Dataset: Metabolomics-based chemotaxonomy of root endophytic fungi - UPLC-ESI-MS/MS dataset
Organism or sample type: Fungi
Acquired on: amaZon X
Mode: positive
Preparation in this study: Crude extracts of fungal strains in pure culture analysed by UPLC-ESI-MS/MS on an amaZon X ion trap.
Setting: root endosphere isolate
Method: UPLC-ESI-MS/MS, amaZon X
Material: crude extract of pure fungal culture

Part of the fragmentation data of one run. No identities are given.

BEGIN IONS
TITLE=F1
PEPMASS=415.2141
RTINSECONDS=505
115.0436 21
117.1013 45
119.1612 999
127.0431 89
133.1024 168
134.0845 18
145.0686 25
151.0721 40
217.0888 20
247.0286 89
251.0910 17
259.0203 43
277.0723 163
278.0695 13
279.1063 95
295.0789 388
296.0908 35
395.1405 15
397.1635 174
398.1819 16
END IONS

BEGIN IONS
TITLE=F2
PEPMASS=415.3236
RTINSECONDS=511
115.0208 29
117.1461 61
119.1156 999
127.1396 73
133.1435 140
145.0847 24
151.0038 32
243.0173 17
244.0753 40
247.0050 74
256.1239 19
258.9978 24
271.2043 20
277.0529 86
278.1049 22
279.0673 85
279.8034 21
287.1075 17
295.0649 270
296.1221 37
314.2036 190
315.1936 47
342.1772 76
370.1420 24
384.1640 26
395.2197 24
397.1644 235
398.1576 38
END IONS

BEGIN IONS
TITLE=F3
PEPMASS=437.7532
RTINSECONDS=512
143.1574 41
185.1067 31
189.1746 35
213.1401 43
247.2024 34
259.2029 42
267.1515 85
277.2330 56
279.1852 39
281.1082 63
283.1415 69
284.1664 64
285.1179 118
303.0883 192
309.2031 50
311.1808 49
323.2073 30
361.2396 29
363.1821 44
375.2129 79
381.3284 29
385.1889 50
391.3250 31
393.2708 308
403.2224 163
418.3029 29
419.1894 98
421.2508 999
END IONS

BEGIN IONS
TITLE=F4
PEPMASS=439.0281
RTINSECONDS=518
173.0921 29
187.0959 24
213.1204 22
231.1602 37
263.0958 27
265.1552 38
267.1755 28
281.0843 31
283.1516 84
284.1769 23
285.1930 117
286.1631 40
293.1909 29
295.1282 24
311.1974 37
335.2048 23
341.2166 24
363.1906 23
365.2353 50
375.2039 29
393.2715 86
403.2006 143
404.2328 58
419.1592 44
420.1834 28
420.7945 29
421.2353 999
422.2355 272
END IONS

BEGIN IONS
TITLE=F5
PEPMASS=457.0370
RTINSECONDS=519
240.1951 21
267.1506 25
283.1862 19
285.1551 49
286.2191 19
296.1844 22
307.0760 18
309.1120 19
313.2466 35
343.0380 23
391.1653 34
393.2299 22
397.1782 24
401.2065 30
403.2412 37
409.2567 27
411.1758 26
413.2383 22
419.2557 56
420.2047 45
421.2447 379
422.2745 88
429.2797 18
437.2853 265
438.2289 162
438.6506 25
439.2361 999
440.2358 179
END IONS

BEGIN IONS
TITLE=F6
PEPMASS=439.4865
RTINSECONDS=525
161.1055 78
173.0981 64
215.1467 55
231.0761 48
235.2300 62
245.1802 50
249.1605 82
252.1327 54
265.0655 54
267.1954 162
279.1880 54
281.1810 54
283.1303 62
284.2781 70
285.1481 149
311.1864 97
353.1567 75
363.2030 56
381.2198 64
393.2541 132
396.1436 88
403.2239 236
404.2558 135
411.2962 93
420.2443 141
421.2488 999
422.2372 335
423.2658 176
END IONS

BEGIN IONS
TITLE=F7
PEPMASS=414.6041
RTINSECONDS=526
119.0748 102
135.1416 40
178.0920 20
179.1571 33
180.1084 67
194.1218 40
201.9624 29
203.1089 111
204.1288 61
212.0511 57
242.0947 38
243.0826 43
244.1038 51
257.1642 22
258.1418 27
272.0944 36
295.1393 22
299.1813 21
314.1720 999
315.2277 161
329.2269 24
342.1407 59
367.0388 27
374.2804 20
395.2255 29
396.2548 99
397.1948 103
398.2607 70
END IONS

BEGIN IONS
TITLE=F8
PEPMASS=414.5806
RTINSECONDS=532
135.1423 27
180.1420 15
194.0280 29
202.0877 21
203.0860 120
204.0714 51
205.0918 17
212.1054 38
216.0843 43
242.0606 79
243.1020 24
244.0859 37
257.1863 29
258.0955 20
272.1729 14
286.1565 14
290.1488 26
299.1708 21
314.2125 999
315.1980 218
316.0855 15
342.1508 133
343.1158 56
385.2662 19
396.1830 16
397.1571 16
398.2003 40
399.1110 14
END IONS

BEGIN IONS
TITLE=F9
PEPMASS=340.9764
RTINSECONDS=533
121.1308 79
137.1140 51
140.1467 79
145.0574 200
155.1429 594
184.0828 109
187.0236 64
200.1833 999
201.0353 125
224.9906 113
249.2418 83
257.1826 56
264.9998 58
270.2093 73
271.1468 64
281.1695 125
293.9333 95
295.7755 121
297.8090 70
305.9597 130
312.8033 69
313.1208 52
317.9699 128
321.0748 144
322.2499 163
323.1966 280
324.1345 66
339.0880 96
END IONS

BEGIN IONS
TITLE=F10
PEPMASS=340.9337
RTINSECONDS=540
144.1467 29
149.1154 23
155.1496 999
156.1065 97
179.1155 28
184.1845 65
186.2114 884
197.9908 23
200.1848 83
202.0531 28
223.1326 31
227.9908 29
229.0837 24
230.1156 24
243.0222 41
280.2104 28
281.0934 26
281.2487 27
284.0218 38
293.9935 72
303.0947 35
312.2411 29
316.2354 65
321.0809 29
321.2731 39
322.2490 130
323.1830 48
323.3672 66
END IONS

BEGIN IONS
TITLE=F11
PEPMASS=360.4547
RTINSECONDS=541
156.0618 999
163.2036 82
184.1216 34
185.1012 30
190.9887 31
196.0701 72
198.0812 54
201.1140 41
229.1296 155
231.2324 32
234.1111 270
246.1185 31
253.1454 29
257.1639 33
258.1143 40
270.1447 31
281.0768 36
284.3220 84
285.2931 33
286.1436 37
287.1952 32
299.1497 110
300.2573 44
318.2521 471
319.2570 108
341.2555 40
342.1719 526
343.2177 56
END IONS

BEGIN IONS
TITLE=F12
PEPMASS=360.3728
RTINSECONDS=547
123.1459 60
135.0544 54
156.0903 999
157.1152 51
163.1150 57
166.1784 42
184.0913 72
193.0878 42
200.9949 52
217.1170 47
225.0683 40
229.0655 127
239.1224 46
242.0841 49
243.0980 46
247.1018 40
261.8505 48
264.1917 99
284.2915 92
300.1870 127
301.1288 71
318.2281 542
319.2639 104
337.3034 43
340.9562 75
341.1580 67
342.2181 687
343.2356 222
END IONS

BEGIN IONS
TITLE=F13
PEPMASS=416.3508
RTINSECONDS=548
152.1064 199
153.1106 17
170.1409 20
175.1814 13
176.0902 11
183.1479 15
187.1514 18
194.1052 429
195.0958 44
201.1390 19
212.1066 999
213.1076 104
229.1001 64
230.0422 14
240.1060 13
250.1442 11
252.1720 28
257.1539 11
281.1641 23
284.2162 11
299.1537 47
300.1685 17
302.1674 46
356.3159 11
374.2627 252
375.2544 59
398.2566 116
399.2188 28
END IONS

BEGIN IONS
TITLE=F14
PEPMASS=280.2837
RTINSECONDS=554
114.1310 24
119.0991 20
121.1122 79
125.1690 37
128.1348 25
133.1653 65
135.1576 80
142.1546 32
147.1178 57
149.1373 68
151.1563 71
161.0856 56
163.1457 75
165.1549 47
170.1525 30
175.1697 106
177.2054 29
179.1709 44
182.1403 30
184.1506 23
189.1451 87
191.2294 22
203.1489 42
217.2538 39
245.2253 872
246.2227 164
263.2029 999
264.2064 130
END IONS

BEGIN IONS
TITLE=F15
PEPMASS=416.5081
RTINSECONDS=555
128.0721 32
152.0864 181
194.0606 526
195.0514 59
199.1369 35
212.1091 999
213.0574 67
222.2260 32
225.1127 35
229.0926 60
252.0566 70
276.1677 35
281.1548 39
287.2019 35
299.1454 75
302.1796 33
316.1995 47
336.1207 110
355.2255 35
370.0689 38
373.2887 36
374.2734 236
375.1761 55
397.1089 49
398.2643 347
399.2294 204
399.7374 41
400.2383 32
END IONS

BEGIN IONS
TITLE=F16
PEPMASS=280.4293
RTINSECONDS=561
119.1506 35
121.1467 59
128.1548 30
133.1268 72
135.1435 74
137.1401 37
142.1100 22
149.1749 99
151.1643 73
153.1298 21
161.2013 105
163.1799 49
167.1243 33
170.1665 40
175.1715 59
177.2243 24
179.1510 56
182.1505 25
184.1540 43
189.2069 57
198.1673 26
217.2147 26
221.2228 48
224.2314 25
245.2289 793
246.2307 121
263.2016 999
264.2103 176
END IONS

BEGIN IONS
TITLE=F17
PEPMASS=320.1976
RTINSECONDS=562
109.1155 168
135.1445 298
147.1780 174
159.1094 130
180.1156 120
189.0539 130
194.0530 141
195.2092 160
199.0748 135
209.1191 172
219.9493 208
227.1470 107
234.9998 219
245.0532 235
247.1465 103
248.1157 425
259.2573 334
263.1779 155
273.0531 117
274.1785 133
282.2719 105
283.2191 128
292.1980 208
298.8032 157
301.1406 293
302.1814 391
308.9952 158
318.2019 999
END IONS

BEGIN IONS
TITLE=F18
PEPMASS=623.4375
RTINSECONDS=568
318.2343 304
320.2718 61
338.1731 92
351.1661 135
369.1403 454
370.1135 154
384.2704 65
401.1469 88
423.1496 999
424.1420 297
441.1393 163
477.2498 369
478.2373 141
495.2087 516
496.2065 101
497.3238 58
551.1241 595
552.1675 143
552.3040 56
561.1110 80
569.1588 663
570.0884 284
587.1681 84
604.2488 172
604.4565 71
605.2825 118
606.3941 97
607.3242 89
END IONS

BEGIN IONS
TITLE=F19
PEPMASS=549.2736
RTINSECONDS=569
271.1030 18
299.1849 27
343.2079 999
344.1943 169
345.2749 62
375.2766 21
376.1813 16
392.2227 76
393.1784 811
394.1418 219
395.1418 38
396.1185 32
407.0342 21
419.1780 16
485.2327 19
486.2402 86
487.2941 49
488.2326 29
504.0923 16
513.3583 13
515.0499 14
516.8975 14
519.0220 13
520.2063 23
530.0486 44
531.1999 51
532.3557 21
533.1942 33
END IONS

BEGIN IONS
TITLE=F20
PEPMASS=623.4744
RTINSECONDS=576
314.3037 69
318.1872 64
349.1114 140
369.1885 98
419.1597 130
423.1575 150
424.1994 60
456.3798 79
469.1393 97
477.2180 98
478.1870 82
481.3767 52
495.2096 94
510.2455 59
512.2692 47
519.1879 59
524.2954 50
551.2075 75
552.1561 50
569.1783 101
587.3204 75
603.2581 63
604.3090 229
605.2816 352
606.2692 163
607.2210 80
615.1954 48
621.3404 999
END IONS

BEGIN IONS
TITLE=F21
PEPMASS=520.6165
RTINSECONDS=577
184.0588 183
185.0900 21
221.1244 15
239.9906 13
246.7609 12
255.2094 11
332.1786 12
356.3493 29
357.2270 37
359.2192 21
420.1863 13
432.2314 15
438.2730 18
444.1724 12
446.9690 22
448.3366 19
449.1154 19
458.0415 21
459.2655 21
478.5031 12
480.1749 16
484.3290 20
485.3276 16
488.6779 12
501.3080 31
502.2681 999
503.3047 340
504.2816 87
END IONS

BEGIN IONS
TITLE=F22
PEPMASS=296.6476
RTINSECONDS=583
109.1202 25
133.1411 17
135.1293 55
137.1088 18
141.1073 27
147.1378 19
151.1767 13
152.1440 22
153.0904 14
161.1221 14
170.0833 44
173.0391 21
177.0769 17
179.1854 16
195.1423 14
210.1747 12
219.2370 12
233.2567 51
234.2477 15
243.1874 133
244.1545 18
261.2236 205
262.2128 17
277.0341 15
278.2435 36
279.2125 999
279.7314 15
280.2378 179
END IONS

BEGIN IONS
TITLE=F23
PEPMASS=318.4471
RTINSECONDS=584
132.0467 219
189.0150 327
189.1884 572
203.2093 308
205.0844 214
205.9755 406
207.0529 655
207.9056 150
208.9271 99
212.1467 145
215.1771 83
216.9460 173
232.9281 203
242.8015 104
245.1235 406
245.1852 74
249.1782 379
256.1169 205
257.0846 534
258.2406 200
269.0528 296
276.0837 135
283.3036 458
283.8002 71
299.1201 115
299.2758 78
300.2537 509
301.1780 999
END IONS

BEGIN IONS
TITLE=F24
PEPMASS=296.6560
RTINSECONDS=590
123.1232 47
131.1523 31
135.1789 91
137.1657 52
139.1811 48
141.1696 39
143.1121 70
147.1854 29
149.1389 38
156.1628 65
161.1530 35
163.1700 65
170.1597 33
177.1860 38
179.1805 53
181.2196 25
187.2054 41
195.1118 28
233.2405 506
234.2265 108
243.2006 304
244.1804 50
261.2337 470
262.2217 75
277.1503 76
278.2286 92
279.1879 999
280.2011 125
END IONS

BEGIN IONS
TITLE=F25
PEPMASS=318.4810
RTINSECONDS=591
106.0987 129
128.1154 68
147.1697 165
177.0376 69
186.0898 73
189.1466 148
191.0766 113
199.0451 67
201.0992 115
215.0669 81
225.0460 64
243.0425 89
256.2142 91
257.1212 160
271.1207 95
273.1629 77
278.1784 77
280.1673 207
281.1968 75
283.0706 67
297.7716 106
298.2681 999
299.1520 111
300.1310 67
301.1920 63
316.2150 123
316.3727 60
316.8057 72
END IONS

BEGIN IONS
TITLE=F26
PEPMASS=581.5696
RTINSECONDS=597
183.0746 104
199.1287 233
227.1535 116
243.1301 368
257.0741 113
271.1283 383
287.1150 267
315.1780 221
331.1122 587
333.1924 218
335.1952 142
347.1169 237
351.2715 147
375.1570 429
401.1231 115
469.1952 999
470.2921 191
471.1506 138
509.2912 113
510.2432 210
534.2817 94
535.2533 95
544.5862 134
545.3003 116
553.2128 109
562.0897 148
563.1509 190
565.1553 113
END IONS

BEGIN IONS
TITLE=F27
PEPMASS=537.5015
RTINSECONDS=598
155.1056 119
199.0553 220
213.0936 103
243.1209 106
271.1122 110
287.1056 536
288.0560 121
296.2704 133
304.0636 73
331.0771 140
375.1783 88
419.0775 79
425.1453 999
426.1320 239
445.2718 98
465.2091 171
466.1519 119
492.2131 72
493.2538 103
500.6781 78
501.3317 77
518.0919 106
519.1883 144
520.2314 131
521.0365 130
521.4011 122
527.6913 100
528.4442 153
END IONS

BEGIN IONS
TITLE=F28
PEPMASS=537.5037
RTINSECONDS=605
185.1944 192
199.0210 219
242.9472 189
251.0188 193
271.1676 188
287.1095 235
353.0938 290
404.1621 243
405.6768 200
419.3323 181
425.1317 936
439.1721 307
465.0922 324
466.1329 190
478.1992 929
479.1867 558
480.1427 247
493.4229 271
494.2192 236
495.2861 226
507.2327 185
518.2317 886
518.9354 218
519.3256 840
519.8899 226
520.3006 999
520.6616 267
521.1752 432
END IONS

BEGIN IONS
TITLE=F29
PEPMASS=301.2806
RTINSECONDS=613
123.0842 47
124.0013 116
129.0846 37
145.1158 29
146.1130 37
150.1748 69
153.8713 89
170.1151 29
171.0397 82
171.8968 90
176.1470 57
180.0537 28
183.0203 14
185.1157 83
190.2094 14
191.0841 80
210.9597 48
228.1144 17
245.0276 999
245.9918 108
256.1232 22
264.1918 295
278.8321 19
282.2346 110
283.1465 30
285.0219 49
293.0583 69
294.7710 27
END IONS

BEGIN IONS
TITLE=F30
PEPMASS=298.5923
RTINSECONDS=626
106.9908 153
135.1467 375
141.1845 98
155.1780 177
159.0528 290
171.0533 121
179.0844 383
187.0844 279
187.9909 120
195.0851 91
197.2406 160
211.8318 72
215.1154 218
225.1465 191
239.2667 231
240.0846 290
245.1133 275
257.0668 389
261.1041 82
263.1516 316
264.1699 278
270.1805 207
272.0837 148
273.9596 315
279.1243 606
280.1871 999
281.2027 327
284.1154 201
END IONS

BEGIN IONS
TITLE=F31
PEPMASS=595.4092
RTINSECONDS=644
199.1164 241
243.1338 347
271.1350 254
289.1192 209
303.0315 165
331.0980 414
355.0845 159
375.1357 281
437.1018 185
469.2233 713
470.2391 311
478.4251 184
496.3338 190
509.2742 999
510.1699 316
511.2543 192
512.2977 149
533.2424 158
548.3062 149
551.3699 166
564.2542 185
576.0592 168
576.3015 703
577.3392 905
577.9293 242
578.2706 467
579.3326 387
585.5540 303
END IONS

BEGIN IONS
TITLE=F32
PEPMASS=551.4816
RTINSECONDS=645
199.0601 189
215.1094 275
220.1297 165
243.1469 150
271.0869 364
287.1555 322
303.2502 226
331.1375 123
343.1994 193
353.2938 140
393.1587 171
394.2601 124
425.2206 999
426.1640 265
433.1773 138
439.1580 236
440.1960 196
451.3217 148
463.2784 210
465.1974 802
466.2554 286
493.2246 125
509.3484 127
532.2552 295
533.3140 381
534.1843 241
535.3477 188
542.0613 182
END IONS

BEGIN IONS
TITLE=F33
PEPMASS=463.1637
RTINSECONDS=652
155.1781 27
156.1125 41
255.1572 35
305.1528 44
306.1635 16
307.3296 999
308.3198 255
309.3339 16
337.1301 75
377.1479 14
383.3602 11
390.2689 11
400.2012 12
403.2308 15
405.2068 20
407.0534 11
415.3550 13
417.1536 14
425.2856 21
426.2847 26
427.1668 10
433.2129 11
443.2846 139
444.2631 28
445.3625 26
446.2025 26
447.2194 19
END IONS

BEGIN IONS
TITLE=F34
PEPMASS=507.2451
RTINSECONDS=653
150.0478 215
171.0272 213
199.1178 159
243.2630 166
273.1098 291
280.0618 727
281.0909 198
299.2227 713
343.2668 213
349.1394 999
350.1490 240
381.1584 716
384.1899 161
421.2613 247
430.1246 160
433.2397 178
445.2178 238
447.1949 300
449.1997 253
461.0955 173
463.2690 200
487.1877 323
487.9536 218
488.2452 206
489.2443 775
490.0899 236
490.3763 200
496.7622 173
END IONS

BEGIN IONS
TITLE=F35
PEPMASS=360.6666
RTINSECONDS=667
125.1156 12
147.1151 13
185.0865 17
199.9850 19
232.1783 16
245.0963 46
247.2091 13
251.0216 24
259.0509 53
261.9408 44
268.2996 999
269.3035 214
299.3226 19
301.0347 12
306.3831 32
312.1159 24
315.0530 17
332.2092 12
334.0875 29
338.9385 30
341.2674 130
341.8567 13
342.3145 15
343.1574 27
345.1780 22
END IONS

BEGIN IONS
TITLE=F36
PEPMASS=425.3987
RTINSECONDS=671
207.0814 25
244.0639 12
255.0379 14
269.1791 14
281.1131 97
283.0919 12
295.1651 11
300.3209 13
301.1585 16
309.0720 26
327.0999 20
345.2083 12
348.0911 25
359.8034 11
362.1727 16
363.1615 18
365.2073 999
366.1821 218
367.0961 46
369.1489 19
383.1772 19
402.3695 11
407.3157 105
408.2524 63
END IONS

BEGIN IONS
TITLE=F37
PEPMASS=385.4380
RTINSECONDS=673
286.9906 349
291.0851 190
292.0753 504
294.2608 451
299.3342 201
303.2125 241
306.7406 206
310.1155 185
312.2095 179
313.9996 225
326.0800 297
338.1027 223
339.1161 407
340.0844 245
343.2429 226
345.3054 320
348.0764 666
349.1780 297
362.3938 269
366.2987 415
366.9665 999
367.1714 625
368.1457 183
368.4023 213
368.7499 215
377.9654 312
380.7745 242
383.1230 231
END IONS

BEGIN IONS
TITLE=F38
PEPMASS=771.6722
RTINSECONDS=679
267.0847 37
341.1828 30
342.1581 44
381.1771 473
382.1318 59
383.1743 29
413.1776 28
423.1808 63
453.1650 999
454.1736 203
455.1830 29
525.1625 24
527.1745 70
613.1923 36
614.1552 34
639.2819 26
641.2148 133
642.3252 51
657.1837 195
658.1520 49
658.3337 27
659.2551 75
751.3734 62
752.0170 26
752.2837 95
753.3450 150
754.2656 46
769.5020 37
END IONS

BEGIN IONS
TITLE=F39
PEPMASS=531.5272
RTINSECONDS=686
255.0552 330
261.1378 76
267.2303 79
285.0275 71
287.1578 257
349.1644 999
350.2013 71
367.1796 73
405.0823 102
415.1006 102
417.1577 106
419.1305 67
421.2140 81
425.1158 111
451.2463 69
458.3517 75
484.9682 68
487.2617 69
495.2189 108
503.2453 68
507.8294 91
511.4193 153
512.3302 784
512.7585 66
513.2455 267
514.2964 159
515.2687 140
523.5864 111
END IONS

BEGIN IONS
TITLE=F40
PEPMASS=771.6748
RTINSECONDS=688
255.2408 223
381.1673 398
383.2247 124
384.2871 259
396.1795 162
410.1666 225
413.1583 125
453.2137 391
454.1945 164
455.1651 116
613.2674 165
641.2294 208
657.2278 129
724.3172 145
725.3795 111
725.7793 116
751.2731 284
751.4657 142
752.3066 571
752.5907 271
753.4194 999
754.3721 414
760.8878 113
765.4619 157
766.4410 765
766.9129 374
767.4240 249
769.4160 311
END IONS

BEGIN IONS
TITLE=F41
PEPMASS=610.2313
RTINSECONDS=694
226.0518 18
236.1358 11
264.1473 18
284.1206 19
290.0351 12
303.0547 11
310.1103 17
312.0755 21
314.0976 19
326.0865 16
328.1412 22
330.1227 166
331.1590 34
332.1199 999
333.1110 193
334.0806 19
END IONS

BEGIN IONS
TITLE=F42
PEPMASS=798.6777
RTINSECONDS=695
360.2466 85
384.2314 999
385.2632 221
395.0045 31
396.2020 64
438.2416 753
439.2491 196
473.0521 27
515.3857 46
604.1431 47
627.3161 24
688.2659 22
750.2273 81
750.4309 38
751.2811 132
752.3280 94
753.3807 88
754.3292 23
779.2859 66
779.6396 23
780.0110 41
780.3965 514
781.3086 220
781.5150 30
787.7020 36
796.3576 84
796.5247 25
796.9061 25
END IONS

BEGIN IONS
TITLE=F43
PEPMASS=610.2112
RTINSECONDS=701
264.1447 30
272.0424 19
275.0765 18
291.0634 22
317.1143 17
327.0955 28
328.0605 28
330.0755 111
331.1117 41
332.1066 999
333.0957 157
352.1565 21
361.2108 24
427.2208 24
435.4115 20
541.2915 23
551.2456 40
565.2070 17
573.2108 17
574.8125 20
582.2638 17
590.3374 29
590.5541 17
591.2374 50
591.7301 22
592.3879 44
593.1996 62
594.4119 22
END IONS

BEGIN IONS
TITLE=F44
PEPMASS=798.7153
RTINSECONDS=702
312.1060 21
360.2287 56
361.2057 17
384.2158 819
385.2253 169
396.2279 39
438.2669 614
439.3148 146
440.9794 19
452.2888 27
517.2123 20
541.4329 14
544.4254 19
604.1113 18
727.4871 16
735.4081 15
752.4780 221
753.4241 175
754.3603 22
755.3315 22
778.4937 49
779.3345 19
779.6758 37
780.3634 999
780.6340 39
781.3541 473
782.4502 21
796.3748 27
END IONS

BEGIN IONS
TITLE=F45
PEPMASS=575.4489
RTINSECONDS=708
247.0824 321
279.2017 189
332.2185 205
368.4404 197
375.4129 201
387.1881 234
400.1547 187
462.1449 252
463.3089 261
464.3192 999
475.2220 218
477.0479 457
510.0565 186
513.2874 247
529.1391 251
531.2904 258
531.8977 185
534.9506 184
539.2268 283
540.1462 181
549.2573 236
550.3534 315
556.2609 572
557.2449 902
557.9177 280
558.2208 524
559.2139 439
559.4208 330
END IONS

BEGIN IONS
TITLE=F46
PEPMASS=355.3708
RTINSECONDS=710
112.0531 48
125.0832 57
135.1255 79
167.9596 52
186.1781 49
207.2094 102
217.0835 89
238.1466 66
241.1728 57
252.2717 70
268.9451 61
275.3345 76
301.3130 145
303.2507 87
306.9915 56
307.9412 106
319.2592 253
320.1158 89
321.2156 102
322.9590 52
327.1726 81
333.0849 156
333.8675 52
336.2814 70
337.2785 999
338.3989 73
341.1564 83
344.0611 96
END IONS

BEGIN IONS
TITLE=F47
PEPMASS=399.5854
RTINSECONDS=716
123.1412 131
158.1421 117
173.1795 196
213.0638 116
217.0985 319
237.1167 136
266.0219 109
271.2094 159
273.9608 199
297.1352 117
299.0538 200
309.8975 116
314.1940 134
337.1971 150
346.9295 154
349.1781 175
353.1912 121
354.1718 347
357.0892 169
363.1572 133
371.1636 239
372.1291 135
376.7033 139
380.2916 463
381.3458 999
382.2658 341
383.1088 280
384.2345 134
END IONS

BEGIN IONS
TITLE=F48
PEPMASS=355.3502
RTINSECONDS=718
185.2093 147
199.9906 74
238.9953 165
263.2933 133
277.2802 81
280.2273 235
287.0946 98
308.1161 999
309.0775 93
310.2421 78
311.3159 82
312.2243 95
313.1411 849
315.0876 97
316.2104 98
321.2435 118
326.0695 95
327.1017 82
328.9300 86
332.2058 138
333.2203 92
334.3872 100
335.1515 76
336.0567 141
336.3131 121
337.1165 88
344.9598 85
353.3708 247
END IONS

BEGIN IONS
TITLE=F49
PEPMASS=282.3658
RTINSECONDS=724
107.1450 23
111.1365 35
121.1332 95
125.1557 49
135.1565 136
137.1386 40
142.1563 40
149.1233 137
151.1845 61
153.1527 41
156.1302 24
163.1321 158
165.1679 39
167.1496 39
170.1662 32
177.1587 94
178.1626 24
181.2257 25
184.1430 44
191.2036 89
198.2226 23
205.2021 26
212.2576 36
226.2195 23
247.2602 999
248.2637 168
265.2327 780
266.2424 139
END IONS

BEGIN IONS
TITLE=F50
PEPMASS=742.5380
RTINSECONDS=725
355.1904 77
396.2155 999
397.1575 205
397.2925 55
463.2729 990
464.2659 152
482.1812 42
601.5042 204
602.3766 68
652.3870 88
680.3866 251
681.2169 80
681.4380 94
694.3648 38
696.3047 38
697.9635 43
698.3675 628
699.3621 263
705.2978 47
722.1718 90
722.4062 100
722.6658 39
723.1361 62
723.4491 115
724.3423 436
724.7217 39
725.3312 252
725.4568 40
END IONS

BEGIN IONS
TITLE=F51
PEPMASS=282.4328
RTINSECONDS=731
107.1375 34
121.1606 67
123.1551 65
128.1315 64
135.1597 167
137.1226 49
142.1646 27
149.1100 134
151.1538 65
163.1894 168
165.1380 39
167.1810 43
170.1390 23
177.1797 71
181.1371 43
184.1741 30
191.1540 92
195.1737 30
198.2069 55
212.2603 38
225.1651 27
226.1603 21
247.2623 999
248.2286 94
263.1829 30
264.2725 24
265.2274 764
266.2153 97
END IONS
